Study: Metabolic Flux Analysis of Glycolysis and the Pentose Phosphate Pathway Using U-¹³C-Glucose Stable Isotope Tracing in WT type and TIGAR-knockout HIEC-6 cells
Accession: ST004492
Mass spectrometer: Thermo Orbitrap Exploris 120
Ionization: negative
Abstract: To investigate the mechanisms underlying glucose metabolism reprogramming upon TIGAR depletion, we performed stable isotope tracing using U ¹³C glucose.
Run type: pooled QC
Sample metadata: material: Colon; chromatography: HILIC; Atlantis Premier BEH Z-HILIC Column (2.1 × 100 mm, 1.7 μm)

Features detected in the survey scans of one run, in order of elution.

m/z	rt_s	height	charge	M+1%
311.1863	29	3.3e4	-	-
301.0055	29	3.2e4	-	-
283.1914	30	9.3e4	1	25
334.0828	30	8.2e4	-	-
333.0852	30	6.8e4	-	-
193.1233	30	5.9e4	-	-
338.1794	30	5.0e4	-	-
284.2230	30	4.5e4	-	-
281.1176	30	4.4e4	-	-
170.0458	30	2.6e4	-	-
266.1192	30	2.4e4	-	-
172.0403	31	1.4e5	-	-
257.1757	31	1.2e5	-	-
159.0563	31	6.0e4	-	-
179.0714	31	4.6e4	-	-
362.1454	31	4.2e4	-	-
230.1034	31	3.9e4	-	-
373.1041	31	3.8e4	-	-
375.2172	31	2.4e4	-	-
229.1808	31	8.3e4	-	-
369.0646	31	5.4e4	-	-
327.1812	31	5.2e4	-	-
244.1376	31	3.8e4	-	-
289.1656	32	1.8e5	-	-
225.1110	32	1.8e5	-	-
203.0019	32	1.7e5	-	-
273.1345	32	1.5e5	-	-
285.2070	32	1.4e5	1	21
219.0662	32	7.3e4	-	-
259.1113	32	7.0e4	2	35
191.0712	32	6.0e4	-	-
348.9857	32	4.9e4	-	-
265.0749	32	3.9e4	-	-
165.1285	32	3.2e4	-	-
163.0611	32	1.1e5	-	-
387.2537	32	8.0e4	-	-
333.1110	32	7.6e4	-	-
300.0878	32	7.1e4	-	-
287.1503	32	4.9e4	-	-
237.0804	32	2.7e4	-	-
342.2283	32	2.4e4	-	-
215.1652	33	2.2e5	1	11
243.1601	33	2.0e5	-	-
335.1475	33	1.9e5	-	-
256.1917	33	1.8e5	-	-
167.1077	33	1.7e5	-	-
287.2226	33	1.5e5	1	15
353.0695	33	1.4e5	-	-
327.2177	33	9.4e4	-	-
379.2155	33	6.2e4	-	-
189.0920	33	5.4e4	-	-
338.1222	33	5.0e4	-	-
324.2177	33	4.6e4	-	-
249.1131	33	4.1e4	-	-
325.1661	33	3.9e4	-	-
203.1078	33	3.6e4	-	-
367.1545	33	3.5e4	-	-
383.2917	33	2.6e4	-	-
341.1969	33	2.6e4	-	-
241.1445	33	2.3e5	1	15
221.0818	33	2.3e5	-	-
165.0557	33	2.1e5	-	-
349.1058	33	2.0e5	-	-
255.1600	33	1.9e5	-	-
287.1403	33	1.6e5	-	-
183.1026	33	1.6e5	-	-
345.2281	33	1.5e5	-	-
267.1601	33	1.5e5	-	-
181.0506	33	1.4e5	-	-
227.1289	33	1.4e5	-	-
391.2852	33	1.3e5	1	32
295.1549	33	1.3e5	-	-
225.1605	33	1.2e5	-	-
258.9721	33	1.1e5	-	-
237.1495	33	1.0e5	-	-
255.1025	33	9.6e4	-	-
281.1389	33	9.0e4	-	-
331.2493	33	8.3e4	-	-
283.1549	33	8.2e4	-	-
213.1132	33	8.0e4	-	-
165.0920	33	7.4e4	-	-
365.1969	33	7.2e4	-	-
215.1288	33	7.0e4	-	-
161.0971	33	6.4e4	-	-
271.1549	33	6.4e4	-	-
195.1027	33	6.3e4	-	-
151.0764	33	6.3e4	-	-
205.0869	33	6.0e4	-	-
367.2123	33	5.7e4	-	-
243.1238	33	5.7e4	-	-
153.0921	33	5.4e4	-	-
267.1229	33	5.4e4	-	-
217.1081	33	5.4e4	-	-
181.0870	33	5.0e4	-	-
299.1864	33	4.8e4	-	-
271.1194	33	4.7e4	-	-
221.1182	33	4.6e4	-	-
219.1026	33	4.4e4	-	-
354.1744	33	4.3e4	-	-
293.1384	33	4.2e4	-	-
351.1830	33	4.2e4	-	-
283.1182	33	4.0e4	-	-
211.0976	33	4.0e4	-	-
259.1549	33	4.0e4	-	-
227.0925	33	3.7e4	-	-
383.3278	33	3.7e4	-	-
196.0251	33	3.7e4	-	-
229.1076	33	3.6e4	-	-
207.1026	33	3.3e4	-	-
391.2124	33	3.3e4	-	-
180.0665	33	3.0e4	-	-
369.2288	33	2.9e4	-	-
195.0663	33	2.9e4	-	-
393.2281	33	2.9e4	-	-
153.1285	33	2.9e4	-	-
186.1136	33	2.8e4	-	-
307.1544	33	2.7e4	-	-
347.1860	33	2.7e4	-	-
303.1448	33	2.5e4	-	-
223.0975	33	2.5e4	-	-
279.1231	33	2.5e4	-	-
153.0558	33	2.5e4	-	-
257.1029	33	2.5e4	-	-
315.1450	33	2.4e4	-	-
163.0764	34	1.4e5	-	-
190.0873	34	1.0e5	-	-
343.2127	34	9.4e4	-	-
301.2019	34	8.5e4	-	-
180.0302	34	6.0e4	-	-
275.1500	34	3.4e4	-	-
324.1799	34	3.3e4	-	-
222.1136	34	3.0e4	-	-
159.1026	34	2.4e4	-	-
380.2206	34	1.8e5	1	19
333.0915	34	1.5e5	-	-
342.1012	34	1.4e5	1	20
166.0145	34	1.2e5	-	-
171.0597	34	9.0e4	-	-
389.0266	34	8.8e4	1	25
302.9850	35	2.3e4	-	-
188.0387	35	8.4e4	-	-
151.0401	36	3.3e4	-	-
188.9863	36	1.7e5	-	-
212.9108	36	5.4e4	-	-
177.9029	36	2.6e4	-	-
213.9638	37	5.2e4	-	-
195.9058	37	2.2e5	-	-
236.9529	38	1.0e5	-	-
196.9034	38	6.8e4	-	-
307.1121	38	3.1e4	-	-
171.0485	38	6.9e4	-	-
351.0330	39	2.3e4	-	-
218.9423	40	2.6e4	-	-
241.0829	41	1.1e5	-	-
172.9913	41	8.1e4	-	-
239.9128	41	3.9e4	-	-
305.9795	42	3.8e4	-	-
160.9115	42	2.5e4	-	-
243.8993	43	3.6e4	-	-
207.0121	44	1.2e5	1	13
162.9029	44	1.1e5	-	-
164.8999	44	7.8e4	-	-
347.2438	45	6.5e4	-	-
274.0390	46	1.6e5	1	13
183.1026	46	1.1e5	-	-
177.0557	47	5.0e4	-	-
182.0459	50	1.5e5	1	9
159.1027	51	9.8e4	-	-
228.1605	51	5.4e4	-	-
214.0333	51	8.1e4	-	-
187.0143	52	4.9e4	-	-
186.8466	52	2.0e5	-	-
303.9391	52	1.5e5	1	10
188.8436	52	1.4e5	-	-
213.8656	52	1.1e5	-	-
211.0588	52	1.1e5	1	11
189.9075	52	8.7e4	-	-
167.8727	52	8.0e4	-	-
178.8804	52	7.0e4	-	-
236.8718	52	6.5e4	-	-
256.8462	52	6.4e4	-	-
235.8931	52	5.5e4	-	-
158.9011	52	4.5e4	-	-
215.8627	52	4.3e4	-	-
180.8788	52	3.8e4	-	-
281.1006	52	3.2e4	-	-
210.8910	52	3.1e4	-	-
169.8696	52	2.8e4	-	-
343.9817	53	3.7e4	-	-
165.0782	53	1.5e5	1	8
208.8249	54	3.1e4	-	-
238.8357	55	4.2e4	-	-
171.0121	55	3.7e4	-	-
169.0870	56	6.2e4	1	11
152.9864	56	2.8e4	-	-
227.0673	56	2.7e4	-	-
185.0819	56	2.9e4	-	-
249.9813	58	1.9e5	1	10
192.0666	58	7.1e4	1	14
345.1260	58	5.9e4	-	-
